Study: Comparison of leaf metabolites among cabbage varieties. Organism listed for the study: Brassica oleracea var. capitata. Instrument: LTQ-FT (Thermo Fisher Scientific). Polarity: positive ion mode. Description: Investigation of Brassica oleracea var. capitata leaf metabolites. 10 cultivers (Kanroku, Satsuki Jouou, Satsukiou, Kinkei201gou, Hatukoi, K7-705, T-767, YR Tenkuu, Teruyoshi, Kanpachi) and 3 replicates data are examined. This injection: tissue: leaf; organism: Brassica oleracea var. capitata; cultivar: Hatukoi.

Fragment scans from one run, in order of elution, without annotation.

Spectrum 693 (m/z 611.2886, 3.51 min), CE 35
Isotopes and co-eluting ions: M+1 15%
strong (>30%): 449.2188 398.2872 448.2106 397.2745
medium (5-30%): 578.2344 450.2686 195.0920 399.2656 437.2310 366.2742 369.2703 436.2799 196.1014 579.3577 365.2914 368.2842 236.1371
weak (<5%): 593.3068

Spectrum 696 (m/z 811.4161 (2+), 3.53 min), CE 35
strong (>30%): 736.6596 680.1556 737.4313
medium (5-30%): 1165.5571 788.5366 666.1587 722.7299 1164.5165 680.8680 1066.5190 793.2116 1222.5789 1065.5226
weak (<5%): 801.7672 727.7262 793.9896 728.5223 1166.6572

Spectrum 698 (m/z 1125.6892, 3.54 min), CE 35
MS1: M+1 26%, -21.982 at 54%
strong (>30%): 1066.7455 1067.6656
medium (5-30%): 1106.6057 1107.6597 1066.0670 995.6548
weak (<5%): 996.6130 1038.5568 1096.6375 1097.6042 1039.7660 864.5538 995.0422 899.6326 1062.6326 1063.6445

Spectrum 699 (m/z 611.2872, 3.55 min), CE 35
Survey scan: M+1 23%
strong (>30%): 449.2046 398.2656 397.2474 448.1797
medium (5-30%): 578.2458 450.2980 399.3510 195.1113 369.1886 579.3683 437.1802 366.2494 436.1422 196.1367 368.2137 365.2181 593.2240 367.2332

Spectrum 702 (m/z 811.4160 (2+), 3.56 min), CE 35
strong (>30%): 736.9988 736.3011 680.0670
medium (5-30%): 788.1141 1164.5356 722.6694 666.0997 1165.6285 793.3126 680.9042 1065.4902 1221.6302 801.9869 727.6464 794.1384 1066.5248 994.4592 788.9335

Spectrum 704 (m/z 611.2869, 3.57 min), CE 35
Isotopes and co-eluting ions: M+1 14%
strong (>30%): 449.2416 398.3041 448.2070 397.2917 578.2389
medium (5-30%): 450.1912 399.3551 195.0778 437.1768 366.2349 369.2914 579.2210 196.1169 236.1347 436.1851 365.2653 368.2413
weak (<5%): 593.2698

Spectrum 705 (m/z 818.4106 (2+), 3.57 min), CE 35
strong (>30%): 786.5674 736.5085 679.7766 778.1596 1164.5032
medium (5-30%): 680.4186 1165.5452 666.0790 1065.4563 801.1469 1221.5596 722.3946 994.4275 777.5471 1066.6194 1358.5942 744.1262 1222.7207

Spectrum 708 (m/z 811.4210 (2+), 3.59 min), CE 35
strong (>30%): 736.6813 680.1376
medium (5-30%): 737.5147 1164.5056 788.2244 666.1337 681.0085 1165.6292 722.7749 793.1883 727.9833 1066.4817 1222.5701
weak (<5%): 1221.5385 1065.5460 789.0215 801.7416 794.0530

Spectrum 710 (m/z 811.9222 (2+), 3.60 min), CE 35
strong (>30%): 736.7905 680.2062 737.5220
medium (5-30%): 788.5698 681.0059 1165.5963 723.0248 666.5791 794.2245 1066.4866 1166.5861 802.2515 1222.5563 1164.5327
weak (<5%): 728.0306 1065.4647 1223.6001 665.7946

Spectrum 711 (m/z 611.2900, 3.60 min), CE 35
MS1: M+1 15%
strong (>30%): 449.2025 398.2314 397.2577 448.1932
medium (5-30%): 450.1940 578.2887 399.3091 195.1368 437.2676 366.2201 369.2531 579.2541 196.1532 436.1993 365.2321 236.1586 367.3645 368.2562

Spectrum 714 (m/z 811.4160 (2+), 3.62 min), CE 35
strong (>30%): 736.9836 680.1195 736.2996
medium (5-30%): 788.1375 1165.5045 666.2180 722.6721 1164.5347 681.0389 1066.4626 793.6613 1065.4666 1221.5764 727.9694 1222.6581
weak (<5%): 792.8164 788.9257 994.5403

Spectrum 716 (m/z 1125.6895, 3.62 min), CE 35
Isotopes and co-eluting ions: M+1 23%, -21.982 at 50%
strong (>30%): 1067.6005 1066.5791
medium (5-30%): 1107.6167 1106.5530 996.6421 995.6799
weak (<5%): 1097.6637 1039.6189 1038.6663 865.4873 1096.6179 1063.7471 899.6002 994.8191 900.6733 1068.6812 1062.5422
